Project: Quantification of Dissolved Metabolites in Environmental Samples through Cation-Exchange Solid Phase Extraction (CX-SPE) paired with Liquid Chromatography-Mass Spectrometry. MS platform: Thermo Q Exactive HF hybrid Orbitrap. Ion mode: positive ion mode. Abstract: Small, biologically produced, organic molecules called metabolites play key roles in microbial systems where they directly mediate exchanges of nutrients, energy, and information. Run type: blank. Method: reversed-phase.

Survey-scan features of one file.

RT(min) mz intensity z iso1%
9.08 239.559 6.7e4 - -
9.08 255.196 8.2e4 - -
9.09 209.190 1.6e5 - -
9.10 281.118 4.6e5 1 18
9.10 188.564 3.4e5 2 11
9.10 251.107 1.0e5 - -
9.10 102.041 7.5e4 - -
9.10 263.107 3.1e5 1 21
9.10 393.287 2.0e5 1 20
9.10 254.212 8.2e4 - -
9.11 272.222 1.5e5 1 22
9.11 376.260 1.5e5 1 20
9.11 421.318 8.1e4 - -
9.12 124.041 1.3e5 - -
9.13 103.038 1.1e5 - -
9.13 272.259 9.1e4 - -
9.14 188.564 3.4e5 - -
9.14 277.123 1.8e5 1 25
9.14 440.063 6.8e4 - -
9.14 460.213 1.2e5 1 37
9.14 234.186 8.8e4 - -
9.14 376.158 7.9e4 - -
9.14 348.127 7.6e4 - -
9.15 284.223 2.6e5 1 19
9.15 331.100 8.2e4 - -
9.15 267.138 1.6e5 1 23
9.15 259.191 1.4e5 - -
9.15 190.099 9.1e4 - -
9.15 379.191 8.9e4 - -
9.16 210.613 1.1e5 - -
9.16 287.165 1.4e5 - -
9.16 340.157 8.6e4 - -
9.16 306.207 8.2e4 - -
9.18 205.123 8.7e4 - -
9.18 339.153 3.4e5 - -
9.19 303.160 9.2e4 - -
9.19 440.171 1.9e5 1 29
9.19 295.191 1.8e5 - -
9.20 448.219 3.7e5 1 19
9.20 331.133 2.3e5 1 22
9.20 476.250 1.8e5 1 23
9.20 431.192 1.4e5 - -
9.20 289.176 1.1e5 - -
9.20 334.234 8.9e4 - -
9.20 311.158 6.9e4 - -
9.20 259.166 6.7e4 - -
9.20 243.138 2.9e5 1 16
9.20 468.203 6.6e4 - -
9.21 124.041 1.1e5 - -
9.21 453.174 8.5e4 - -
9.21 309.113 6.8e4 - -
9.21 222.522 6.7e4 - -
9.22 253.086 1.4e5 - -
9.22 275.165 1.4e5 1 19
9.22 251.107 1.2e5 - -
9.22 257.154 7.8e4 - -
9.22 247.170 4.2e5 1 15
9.22 156.984 3.6e5 - -
9.22 269.118 1.4e5 1 20
9.26 285.149 1.1e5 1 27
9.26 124.042 1.0e5 - -
9.26 289.144 7.9e4 - -
9.26 217.123 1.6e5 1 17
9.27 188.564 3.8e5 - -
9.27 298.144 1.1e5 - -
9.28 265.123 1.0e5 - -
9.28 280.134 6.8e4 - -
9.29 293.212 1.2e5 - -
9.29 356.280 7.4e4 - -
9.30 311.222 1.6e5 1 26
9.30 460.195 1.4e5 1 21
9.31 261.091 8.5e4 - -
9.32 243.138 2.4e5 1 18
9.32 124.041 1.1e5 - -
9.34 272.259 4.3e5 1 19
9.34 498.177 1.2e5 - -
9.34 274.036 8.2e4 - -
9.34 265.181 7.1e4 - -
9.34 279.102 7.1e4 - -
9.36 304.191 1.5e5 1 23
9.37 216.097 1.3e5 - -
9.37 289.180 8.6e4 - -
9.38 111.021 3.6e5 - -
9.38 243.196 2.0e5 1 17
9.38 316.228 1.4e5 1 23
9.38 242.177 1.4e5 - -
9.39 247.170 3.8e5 1 21
9.41 348.218 3.2e5 1 25
9.41 124.041 1.2e5 - -
9.41 194.082 7.8e4 - -
9.41 382.057 5.0e5 1 24
9.41 202.070 3.8e5 2 23
9.41 188.564 3.5e5 - -
9.41 222.104 1.3e5 - -
9.41 408.113 1.3e5 - -
9.41 403.134 1.0e5 - -
9.41 382.238 7.0e4 - -
9.43 111.021 3.6e5 - -
9.43 102.092 2.0e5 - -
9.43 288.254 2.5e5 1 18
9.43 273.185 7.3e4 - -
9.44 301.180 2.5e5 - -
9.44 278.248 2.3e5 - -
9.45 392.244 2.7e5 1 27
9.45 437.176 1.2e5 1 35
9.45 336.254 6.9e4 - -
9.46 472.213 1.3e5 1 38
9.46 488.227 3.1e5 1 25
9.46 447.200 9.8e4 - -
9.46 179.066 7.0e4 - -
9.47 275.201 8.1e4 - -
9.48 436.270 1.2e5 1 27
9.48 299.128 7.8e4 - -
9.49 410.052 1.2e5 - -
9.49 301.144 7.3e4 - -
9.50 188.564 3.3e5 - -
9.51 265.180 1.0e5 - -
9.51 410.161 8.9e4 - -
9.52 234.186 7.0e4 - -
9.52 480.297 6.7e4 - -
9.53 229.159 7.8e4 - -
9.54 297.149 4.1e5 1 22
9.54 279.138 3.4e5 1 21
9.54 102.092 2.0e5 - -
9.54 242.121 7.6e4 - -
9.54 251.144 1.3e5 - -
9.55 315.196 1.6e5 1 25
9.56 430.202 2.8e5 1 24
9.56 223.064 1.4e5 - -
9.56 259.133 1.3e5 - -
9.56 568.349 7.7e4 - -
9.56 297.083 7.3e4 - -
9.56 267.092 1.4e5 2 40
9.56 214.253 9.6e4 - -
9.56 162.985 7.7e4 - -
9.56 222.526 7.0e4 - -
9.57 119.086 1.4e5 - -
9.57 268.110 1.2e5 2 35
9.57 281.139 9.1e4 - -
9.57 135.081 7.1e4 - -
9.57 437.194 4.1e5 1 24
9.57 188.564 3.7e5 - -
9.57 111.021 3.7e5 - -
9.57 514.318 2.6e5 1 32
9.57 247.597 1.3e5 2 44
9.57 453.168 9.3e4 1 33
9.57 241.217 8.8e4 - -
9.57 612.376 7.8e4 1 42
9.57 488.099 7.3e4 - -
9.58 95.050 3.5e5 - -
9.59 303.196 1.3e5 - -
9.59 299.165 1.0e5 - -
9.59 202.070 6.7e4 - -
9.59 440.171 7.9e4 - -
9.60 222.584 3.4e5 2 23
9.60 253.123 1.5e5 - -
9.60 305.115 7.1e4 - -
9.61 251.165 2.6e5 1 19
9.62 352.155 1.1e5 1 25
9.62 402.109 1.1e5 - -
9.62 277.217 9.4e4 - -
9.62 231.138 1.4e5 1 19
9.63 297.073 1.8e5 - -
9.63 124.041 1.2e5 - -
9.63 219.113 3.5e5 1 13
9.63 217.620 7.0e4 - -
9.64 273.207 1.0e5 - -
9.64 211.108 7.3e4 - -
9.64 534.256 2.2e5 1 21
9.64 517.229 8.9e4 1 33
9.64 309.149 8.6e4 - -
9.65 188.564 3.3e5 - -
9.65 562.287 8.9e4 - -
9.65 155.991 7.4e4 - -
9.66 327.160 1.5e5 1 17
9.67 317.212 3.0e5 1 25
9.67 329.215 8.0e4 - -
9.67 468.166 9.2e4 - -
9.67 222.527 6.8e4 - -
9.68 295.227 8.2e4 - -
9.69 488.208 7.1e4 - -
9.69 102.042 7.0e4 - -
9.69 275.165 2.8e5 1 19
9.70 404.265 1.3e5 - -
9.70 256.228 1.0e5 - -
9.71 355.239 3.5e5 1 24
9.71 222.584 1.8e5 2 29
9.71 299.259 1.3e5 - -
9.71 219.138 1.2e5 - -
9.71 281.248 1.1e5 - -
9.71 227.576 7.0e4 - -
9.72 308.280 3.7e5 1 18
9.72 293.118 1.8e5 1 23
9.72 247.112 1.2e5 - -
9.72 313.235 9.8e4 - -
9.72 433.184 7.8e4 - -
9.72 334.296 7.4e4 - -
9.72 337.105 4.7e5 1 21
9.72 474.211 3.7e5 1 23
9.72 360.181 2.7e5 1 22
